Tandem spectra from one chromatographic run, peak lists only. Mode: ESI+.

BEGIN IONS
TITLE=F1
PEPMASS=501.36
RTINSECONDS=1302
84.960 15
204.933 6
214.916 11
232.927 100
250.938 71
255.943 25
273.954 16
362.883 10
386.853 9
395.860 11
400.848 7
409.854 17
410.353 6
410.858 9
412.828 11
417.844 6
418.836 6
418.857 7
420.838 6
421.835 20
422.338 6
423.848 10
424.832 11
426.830 8
430.836 15
432.505 9
435.842 6
461.195 6
END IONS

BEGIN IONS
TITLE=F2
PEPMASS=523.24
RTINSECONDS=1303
84.960 13
90.977 70
102.970 5
120.981 5
204.933 5
214.916 10
220.934 28
232.927 65
250.938 48
255.943 14
273.954 11
282.904 100
283.908 8
284.903 5
300.915 55
323.931 19
350.891 53
353.305 19
362.884 8
412.864 13
430.162 7
430.872 7
437.828 6
438.825 7
444.820 6
449.196 7
451.820 5
467.205 5
END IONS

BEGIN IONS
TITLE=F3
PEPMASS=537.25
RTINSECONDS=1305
69.045 5
84.960 10
102.970 2
167.054 5
195.003 3
204.933 6
214.917 11
232.927 92
236.920 3
250.938 64
255.944 21
273.954 11
282.904 7
296.969 3
299.061 10
300.063 3
300.914 5
430.156 2
436.160 3
446.820 3
448.826 7
450.823 5
457.826 6
459.824 5
466.826 16
468.823 5
479.205 3
537.251 100
END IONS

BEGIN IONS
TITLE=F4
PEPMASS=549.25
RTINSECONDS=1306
84.960 5
90.977 12
195.003 12
220.934 8
228.978 12
232.927 28
246.990 6
250.938 22
255.943 6
282.903 13
285.004 5
300.915 5
321.208 8
339.220 14
350.891 15
447.828 9
448.823 6
456.833 9
457.200 14
462.835 6
463.823 4
475.212 100
476.217 28
480.846 9
493.223 35
494.225 8
498.228 11
549.249 24
END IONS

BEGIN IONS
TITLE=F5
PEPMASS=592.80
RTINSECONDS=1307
84.960 25
92.047 13
228.978 9
232.928 80
250.938 42
255.943 11
285.005 10
355.069 13
475.211 24
476.214 53
477.226 52
486.797 8
489.800 10
490.807 100
494.224 10
495.239 31
495.774 8
498.812 10
499.170 10
500.807 8
505.793 8
510.321 8
515.795 9
516.294 9
518.796 12
550.247 41
551.265 65
552.267 8
END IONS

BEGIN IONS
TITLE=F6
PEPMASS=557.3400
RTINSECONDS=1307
84.960 2
214.916 11
232.927 65
233.931 2
250.938 47
251.941 2
255.943 14
273.954 10
296.969 2
344.874 24
362.885 100
363.888 6
364.885 4
380.895 68
381.897 5
382.898 3
385.901 26
386.903 2
398.907 3
403.911 13
418.843 2
426.929 3
430.819 2
448.830 2
457.828 2
474.832 12
492.843 8
515.856 3
END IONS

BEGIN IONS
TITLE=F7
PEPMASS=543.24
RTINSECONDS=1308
84.960 10
232.928 66
250.938 52
255.944 13
272.957 13
273.954 10
275.116 27
293.126 8
305.072 10
323.082 9
362.886 16
367.071 10
380.896 11
385.083 27
388.844 76
406.853 22
416.839 100
434.850 38
443.820 7
451.833 16
457.864 15
460.834 9
463.824 11
466.809 8
478.195 9
478.697 8
479.199 18
497.208 27
END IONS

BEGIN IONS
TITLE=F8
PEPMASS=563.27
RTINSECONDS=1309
84.960 3
90.977 6
210.968 5
228.978 14
232.927 25
246.987 10
250.937 16
255.943 6
282.904 9
285.004 11
303.014 6
350.891 7
353.235 5
431.186 5
449.196 55
450.197 6
467.206 41
471.219 7
472.215 5
488.803 7
489.228 53
490.228 19
507.237 26
508.239 8
512.244 7
523.233 100
524.236 14
563.266 20
END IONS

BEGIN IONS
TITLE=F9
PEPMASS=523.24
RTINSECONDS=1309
84.960 6
90.977 60
214.917 7
220.934 22
232.927 37
250.938 26
255.943 8
273.953 4
282.904 100
283.908 5
300.915 50
323.931 17
350.891 45
353.304 19
362.884 7
380.895 3
409.856 5
412.863 11
427.823 3
430.871 7
436.154 3
441.827 3
442.820 3
446.817 7
449.197 3
451.827 3
452.826 5
457.817 3
END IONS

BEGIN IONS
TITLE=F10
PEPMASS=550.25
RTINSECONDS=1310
84.960 6
90.977 13
220.935 10
228.978 14
232.927 28
246.988 6
250.938 21
255.944 6
282.905 10
300.913 6
321.208 6
339.220 16
350.891 16
447.826 7
450.813 11
456.833 9
457.202 12
459.820 22
462.832 10
468.825 14
471.324 7
475.212 100
476.214 30
480.846 9
493.222 27
494.225 9
498.229 10
550.251 7
END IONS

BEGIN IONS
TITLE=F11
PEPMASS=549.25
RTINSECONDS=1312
90.977 15
195.002 13
220.933 12
228.979 9
232.927 16
250.938 15
255.944 4
282.904 13
285.005 5
300.915 7
321.210 5
339.220 14
350.892 17
419.187 4
447.826 10
449.823 5
456.833 12
457.201 15
458.830 5
459.337 5
462.830 5
475.212 100
476.216 24
480.842 9
493.222 29
494.224 5
498.227 12
549.248 19
END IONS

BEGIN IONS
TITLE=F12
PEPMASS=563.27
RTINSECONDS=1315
90.977 7
92.040 3
228.978 19
232.927 20
246.988 7
250.938 13
282.904 9
285.004 14
300.915 6
303.015 9
350.892 12
353.235 10
431.185 6
449.196 53
452.816 7
463.808 6
467.206 44
468.808 7
471.215 10
477.806 3
488.799 10
489.227 53
490.228 19
507.238 28
508.242 9
523.233 100
524.235 12
563.265 22
END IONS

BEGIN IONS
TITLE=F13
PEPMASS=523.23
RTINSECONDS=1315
84.960 5
90.977 65
214.917 3
220.934 30
232.927 28
250.938 22
255.943 6
273.954 3
282.904 100
300.915 54
323.930 22
350.891 46
351.895 5
353.304 14
362.885 7
380.895 7
412.863 11
424.822 3
430.873 8
431.826 6
438.828 5
440.824 3
444.822 3
447.821 4
452.826 3
453.829 3
455.825 3
456.821 5
END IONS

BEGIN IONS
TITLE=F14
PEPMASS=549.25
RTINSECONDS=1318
90.977 19
195.002 12
220.934 14
228.978 13
232.927 16
246.988 5
250.938 12
282.904 13
300.915 10
321.209 5
323.930 5
339.220 11
350.891 24
412.861 4
447.825 10
449.820 5
456.832 12
457.202 12
458.819 5
462.829 7
470.842 5
475.212 100
476.215 18
480.846 8
493.222 28
494.224 8
498.228 11
549.248 23
END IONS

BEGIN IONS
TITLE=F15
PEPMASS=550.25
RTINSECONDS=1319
90.977 21
220.934 18
228.977 11
232.927 20
246.989 7
250.938 16
255.944 6
282.904 22
300.914 12
321.210 8
339.219 13
350.892 29
447.827 12
450.814 11
452.840 6
457.199 11
458.208 7
459.818 18
462.822 8
468.827 15
471.331 10
475.212 100
476.215 30
480.844 13
493.223 33
494.226 12
498.227 10
550.254 8
END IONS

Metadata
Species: Nostoc punctiforme
Acquired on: Q Exactive
Preparation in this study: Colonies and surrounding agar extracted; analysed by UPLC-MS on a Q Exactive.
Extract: colony and surrounding agar
Strain: ATCC 29133 (PCC 73102)
Genotype: pks2 knockout
Study: Nostoc punctiforme ATCC 29133
Repository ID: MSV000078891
